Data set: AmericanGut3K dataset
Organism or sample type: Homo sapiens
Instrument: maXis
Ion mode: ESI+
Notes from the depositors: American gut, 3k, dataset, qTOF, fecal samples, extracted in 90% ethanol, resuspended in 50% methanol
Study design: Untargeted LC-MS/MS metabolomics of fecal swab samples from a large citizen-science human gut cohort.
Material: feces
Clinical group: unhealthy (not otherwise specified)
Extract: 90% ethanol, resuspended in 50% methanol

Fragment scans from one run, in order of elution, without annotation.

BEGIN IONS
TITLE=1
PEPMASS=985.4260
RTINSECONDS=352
131.0872 8
159.1215 5
172.1153 5
197.1194 7
235.1487 6
303.2112 4
320.0650 4
328.1957 5
333.1522 5
351.2014 6
363.2331 12
371.1640 8
385.1794 6
566.2846 5
623.3243 5
633.9918 5
745.3470 4
803.3842 4
805.3892 5
810.4061 5
865.3436 4
923.4344 5
925.4100 15
926.4056 10
981.4554 11
982.4047 5
983.4500 28
985.4280 100
END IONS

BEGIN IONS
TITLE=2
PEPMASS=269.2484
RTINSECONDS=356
81.0701 47
83.0878 12
87.0441 34
95.0868 56
101.0605 16
109.1017 39
116.0772 12
121.1013 63
122.1025 12
135.1170 65
136.0615 9
137.1330 22
149.0707 9
149.1309 16
151.1500 12
152.1418 11
155.1390 9
193.9149 17
207.2159 10
208.2162 11
211.1785 11
233.2259 63
234.2206 10
250.0971 8
251.2379 43
252.2518 15
266.2518 13
269.2453 100
END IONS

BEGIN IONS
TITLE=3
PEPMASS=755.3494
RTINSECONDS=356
171.1375 5
253.1942 10
254.2022 4
313.2204 4
455.2414 3
635.2965 4
695.3271 14
696.3345 5
697.3408 3
753.3761 12
753.4980 100
755.3475 62
END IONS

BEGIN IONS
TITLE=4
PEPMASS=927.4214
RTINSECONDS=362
129.0690 5
157.0986 5
181.1023 7
197.1318 7
209.1342 6
222.1893 5
365.2451 7
425.2765 8
507.2711 8
565.3234 7
686.3538 5
687.3339 8
688.4200 5
747.3596 8
805.4014 5
807.3776 5
826.5670 8
831.5441 5
852.5200 5
866.4348 5
867.3892 8
868.4089 8
900.6404 5
923.4362 9
924.4261 8
924.5562 4
925.4419 67
927.4203 100
END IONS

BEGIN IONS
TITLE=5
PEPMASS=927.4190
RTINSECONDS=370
129.0664 2
133.0851 5
172.1232 3
305.2298 4
306.2367 3
323.2249 2
359.2177 2
365.2450 7
505.2953 3
507.3192 2
525.2620 3
567.2892 2
685.3576 2
687.3431 3
747.3837 3
807.3818 5
808.3877 3
865.4220 3
867.4041 9
868.3994 5
923.0734 5
923.4545 4
923.5255 3
923.5798 9
924.0877 6
925.4449 19
925.5562 13
927.4217 100
END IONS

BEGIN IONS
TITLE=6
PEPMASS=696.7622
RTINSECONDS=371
87.0459 13
89.0588 68
102.0680 11
133.0865 78
144.0773 14
166.0924 18
177.1129 35
221.1350 19
247.2085 13
255.2113 16
276.1544 11
291.2331 15
407.2009 19
451.2306 12
457.2609 12
495.2583 24
575.3188 12
577.2983 26
635.3342 13
637.3215 45
638.3216 22
689.0966 14
691.0929 14
691.4259 11
693.4529 15
694.7747 49
695.1107 47
696.7616 100
END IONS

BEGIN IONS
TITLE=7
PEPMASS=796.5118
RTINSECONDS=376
89.0598 1
227.2012 2
228.2058 2
595.3321 2
792.5620 2
793.4766 4
793.9796 4
794.4764 2
796.5118 100
END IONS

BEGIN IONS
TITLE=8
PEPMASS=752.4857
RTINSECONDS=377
227.2010 2
228.2048 1
551.3046 3
749.4490 2
749.9525 2
752.4854 100
END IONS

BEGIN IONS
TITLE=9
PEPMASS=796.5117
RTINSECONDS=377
133.0862 2
227.2010 2
228.2046 2
595.3297 3
792.5590 2
793.4781 1
796.5118 100
END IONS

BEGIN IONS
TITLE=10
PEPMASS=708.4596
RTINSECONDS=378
133.0862 1
177.1134 1
507.2774 3
705.4265 1
708.4592 100
END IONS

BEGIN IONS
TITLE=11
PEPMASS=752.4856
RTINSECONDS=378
133.0866 2
177.1127 1
227.2019 2
228.2053 2
551.3045 3
752.4858 100
END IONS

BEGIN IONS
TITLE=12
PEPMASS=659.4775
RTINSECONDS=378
89.0600 6
133.0864 6
227.2015 100
228.2049 15
641.4470 11
642.4508 4
659.4779 17
END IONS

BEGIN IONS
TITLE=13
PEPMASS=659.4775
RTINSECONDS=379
89.0597 6
133.0861 7
177.1124 4
227.2014 100
228.2048 15
641.4471 17
642.4495 6
659.4767 24
END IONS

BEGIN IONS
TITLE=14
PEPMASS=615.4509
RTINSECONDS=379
89.0601 5
133.0864 5
227.2014 100
228.2046 16
597.4212 12
598.4258 4
615.4509 13
END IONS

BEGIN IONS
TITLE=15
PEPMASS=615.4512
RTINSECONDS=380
89.0600 4
133.0860 6
227.2013 100
228.2048 16
597.4213 17
598.4247 6
615.4507 20
END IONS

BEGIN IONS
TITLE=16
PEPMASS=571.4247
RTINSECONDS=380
89.0601 4
133.0865 4
227.2012 100
228.2044 15
553.3942 15
554.3983 5
571.4252 9
END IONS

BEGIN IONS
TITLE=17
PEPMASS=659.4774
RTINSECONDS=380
89.0598 5
133.0868 5
177.1129 3
227.2015 100
228.2047 16
597.4229 4
641.4464 11
642.4519 3
659.4777 19
END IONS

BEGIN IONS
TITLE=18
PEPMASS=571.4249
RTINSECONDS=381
89.0603 4
133.0864 5
227.2014 100
228.2049 16
553.3954 18
554.3979 5
571.4240 10
END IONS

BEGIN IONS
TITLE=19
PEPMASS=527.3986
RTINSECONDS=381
133.0866 3
227.2014 100
228.2052 16
509.3686 18
510.3722 6
527.3997 6
END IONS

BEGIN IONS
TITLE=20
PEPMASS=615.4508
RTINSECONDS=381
89.0599 5
133.0866 5
227.2016 100
228.2049 15
597.4193 12
598.4249 5
615.4512 15
END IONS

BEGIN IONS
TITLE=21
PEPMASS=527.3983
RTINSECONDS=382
89.0602 3
133.0870 4
227.2014 100
228.2051 16
509.3693 18
510.3725 6
527.3975 6
END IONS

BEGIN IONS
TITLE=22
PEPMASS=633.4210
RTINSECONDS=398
81.0687 3
89.0601 3
133.0854 9
166.0924 4
177.1151 3
195.1285 3
207.1167 4
221.1355 4
247.2165 5
257.2049 3
317.2475 3
428.2526 3
435.3124 3
457.2957 4
497.3312 3
517.3181 4
557.3281 6
576.3227 3
577.3373 6
584.3837 3
617.4235 3
629.4193 4
629.9146 5
630.4453 6
631.3831 21
631.4434 12
631.8812 10
633.4200 100
END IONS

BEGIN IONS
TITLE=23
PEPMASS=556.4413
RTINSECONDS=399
89.0585 43
99.1133 20
103.0424 14
107.0862 27
133.0852 45
159.1216 14
175.0944 27
177.1134 82
199.1251 14
203.1782 17
211.1134 13
221.1440 18
227.2028 32
231.2065 15
241.2152 15
271.1504 14
315.2697 14
333.2326 14
371.2350 15
439.3088 17
493.2798 26
539.4201 88
540.4282 18
541.4271 14
548.3205 18
553.2999 100
553.7006 14
554.3038 78
END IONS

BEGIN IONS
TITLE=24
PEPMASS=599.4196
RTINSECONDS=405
89.0598 5
177.1121 3
227.2017 100
228.2056 10
255.2338 5
599.4186 16
END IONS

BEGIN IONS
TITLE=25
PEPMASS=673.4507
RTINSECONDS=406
85.1016 2
89.0586 3
102.0687 2
119.0865 2
133.0856 6
140.0713 2
149.0980 3
149.1319 2
177.1120 2
177.1640 2
187.1280 2
225.7385 2
254.1465 2
311.2718 2
333.2151 2
349.6942 2
371.9049 2
375.2018 4
432.3309 3
518.3041 2
560.3115 2
613.3861 2
670.4479 3
670.5109 2
671.3847 3
671.4338 3
671.9294 3
673.4482 100
END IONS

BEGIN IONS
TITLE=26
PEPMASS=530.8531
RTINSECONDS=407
89.0598 17
102.0697 3
133.0860 14
144.0774 4
166.0906 5
177.1152 6
210.1179 4
221.1390 4
255.2329 100
256.2367 20
457.2773 9
458.2841 4
522.3345 5
522.8365 8
529.3012 38
530.8496 6
END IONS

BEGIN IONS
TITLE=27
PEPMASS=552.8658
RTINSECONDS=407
133.0861 4
177.1128 5
227.2011 100
228.2045 18
255.2329 37
256.2360 8
523.2692 4
551.2635 17
551.3233 4
END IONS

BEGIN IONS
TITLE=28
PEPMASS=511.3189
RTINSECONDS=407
89.0591 8
95.0865 2
133.0867 10
177.1147 5
211.2063 5
227.2020 35
228.2028 5
255.2332 70
256.2369 13
500.3349 3
500.8289 2
508.8407 5
509.3113 3
509.3389 3
511.3191 100
END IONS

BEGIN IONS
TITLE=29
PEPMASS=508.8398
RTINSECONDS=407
89.0609 14
95.0880 3
133.0857 7
144.0774 4
211.2071 5
221.1382 3
227.2014 59
228.2067 9
232.1332 4
254.1433 4
255.2327 100
256.2362 19
500.3263 5
506.3221 3
507.2905 11
END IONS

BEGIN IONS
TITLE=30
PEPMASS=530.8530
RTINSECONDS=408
87.0433 4
89.0611 8
133.0867 9
166.0904 6
177.1164 5
188.1042 7
227.2065 3
232.1245 3
255.2313 100
256.2359 10
293.1973 5
457.2848 7
522.3415 8
529.2988 50
END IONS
